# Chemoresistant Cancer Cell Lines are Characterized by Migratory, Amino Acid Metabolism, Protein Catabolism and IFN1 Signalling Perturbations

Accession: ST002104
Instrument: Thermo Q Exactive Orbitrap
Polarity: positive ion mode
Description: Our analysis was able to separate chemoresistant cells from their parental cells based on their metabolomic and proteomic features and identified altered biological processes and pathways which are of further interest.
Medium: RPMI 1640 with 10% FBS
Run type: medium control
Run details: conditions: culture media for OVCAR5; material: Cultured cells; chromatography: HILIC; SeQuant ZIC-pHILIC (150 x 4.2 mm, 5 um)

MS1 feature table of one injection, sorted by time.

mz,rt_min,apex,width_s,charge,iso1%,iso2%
279.1588,17.58,4.9e5,56,-,-,-
144.9595,17.60,2.3e6,19,-,-,-
144.9379,17.61,1.1e6,76,-,-,-
462.3500,17.63,6.1e5,29,-,-,-
195.1059,17.66,1.4e6,34,-,-,-
158.0814,17.66,5.1e5,12,-,-,-
276.1556,17.67,6.9e5,15,-,-,-
149.0232,17.69,9.5e5,32,-,-,-
233.1244,17.70,1.2e6,21,-,-,-
340.3026,17.70,6.1e5,12,-,-,-
152.5846,17.75,8.2e5,9,-,-,-
104.1071,17.76,3.0e6,92,-,-,-
210.8988,17.76,1.4e6,127,-,-,-
131.9617,17.76,7.6e5,70,-,-,-
285.7424,17.76,6.3e5,11,-,-,-
100.1120,17.76,5.9e5,11,-,-,-
405.1910,17.76,5.3e5,18,-,-,-
218.9844,17.78,6.6e5,20,-,-,-
175.1192,17.79,6.1e5,52,-,-,-
335.8092,17.79,5.2e5,26,-,-,-
142.9480,17.81,2.1e6,69,-,-,-
262.9069,17.81,9.8e5,59,-,-,-
164.9300,17.81,8.9e5,28,-,-,-
157.0740,17.81,5.0e5,125,-,-,-
146.9575,17.82,1.1e6,11,-,-,-
90.0914,17.82,7.0e5,56,-,-,-
351.7518,17.85,9.6e5,11,-,-,-
100.1121,17.85,5.5e5,7,-,-,-
144.9603,17.87,1.6e6,5,-,-,-
146.9706,17.88,1.1e6,13,-,-,-
146.9962,17.88,1.1e6,12,-,-,-
200.1205,17.91,8.2e5,11,-,-,-
418.2909,17.91,5.7e5,36,-,-,-
375.2391,17.91,4.7e5,46,-,-,-
225.1314,17.93,4.7e5,15,-,-,-
349.2647,17.95,1.3e6,15,-,-,-
144.9559,17.95,1.1e6,7,-,-,-
279.1590,17.95,5.1e5,42,-,-,-
122.9802,17.95,4.6e5,81,-,-,-
261.0232,17.99,6.5e5,33,-,-,-
144.9629,18.01,2.7e6,5,-,-,-
146.9610,18.01,1.1e6,9,-,-,-
340.3021,18.01,6.8e5,8,-,-,-
165.0878,18.01,5.5e5,17,-,-,-
272.2332,18.02,1.1e6,35,-,-,-
331.8129,18.05,5.9e5,15,-,-,-
128.9535,18.08,5.2e5,43,-,-,-
242.8805,18.10,2.1e6,80,-,-,-
146.9682,18.10,1.4e6,149,-,-,-
259.0250,18.13,1.2e6,73,-,-,-
333.8112,18.13,7.2e5,27,-,-,-
144.9667,18.14,1.9e6,25,-,-,-
146.9351,18.14,5.7e5,104,-,-,-
144.9603,18.16,2.9e6,11,-,-,-
145.0071,18.16,1.5e6,12,-,-,-
146.9585,18.16,1.3e6,9,-,-,-
147.0053,18.16,7.2e5,8,-,-,-
145.0012,18.19,2.5e6,12,-,-,-
146.9997,18.19,1.2e6,10,-,-,-
383.2171,18.19,6.0e5,141,-,-,-
281.8204,18.23,1.2e6,128,-,-,-
146.9706,18.25,9.8e5,16,-,-,-
349.7666,18.25,7.1e5,7,-,-,-
250.1185,18.28,5.1e5,111,-,-,-
217.9502,18.28,5.1e5,55,-,-,-
100.1120,18.31,8.9e5,7,-,-,-
331.7556,18.33,6.0e5,21,-,-,-
244.8784,18.34,2.5e6,196,-,-,-
418.2912,18.36,6.2e5,34,-,-,-
322.8276,18.36,4.6e5,173,-,-,-
328.8417,18.37,1.4e6,223,-,-,-
246.8762,18.37,1.1e6,79,-,-,-
144.9977,18.39,2.1e6,30,-,-,-
146.9610,18.39,1.1e6,21,-,-,-
146.9962,18.39,9.1e5,36,-,-,-
144.1017,18.42,4.8e5,12,-,-,-
144.9727,18.43,2.9e6,85,-,-,-
144.9609,18.45,1.3e6,13,-,-,-
300.2039,18.46,6.7e5,20,-,-,-
145.8673,18.46,5.9e5,19,-,-,-
144.9349,18.48,1.2e6,45,-,-,-
285.8170,18.48,7.0e5,27,-,-,-
145.0058,18.51,1.4e6,8,-,-,-
201.9840,18.54,1.8e6,18,-,-,-
238.9146,18.54,1.1e6,101,-,-,-
123.9550,18.54,5.0e5,62,-,-,-
325.8489,18.57,1.5e6,226,-,-,-
100.1121,18.58,7.4e5,21,-,-,-
144.1037,18.58,6.0e5,18,-,-,-
150.1124,18.60,5.6e5,36,-,-,-
219.0103,18.61,6.6e5,7,-,-,-
145.0459,18.61,5.4e5,27,-,-,-
212.8971,18.63,1.2e6,98,-,-,-
330.1233,18.63,5.0e5,26,-,-,-
144.9629,18.64,2.7e6,21,-,-,-
145.0035,18.64,2.7e6,6,-,-,-
147.0029,18.64,1.2e6,6,-,-,-
144.9201,18.67,5.8e5,26,-,-,-
90.0550,18.67,4.7e5,25,-,-,-
230.9902,18.69,2.0e6,7,-,-,-
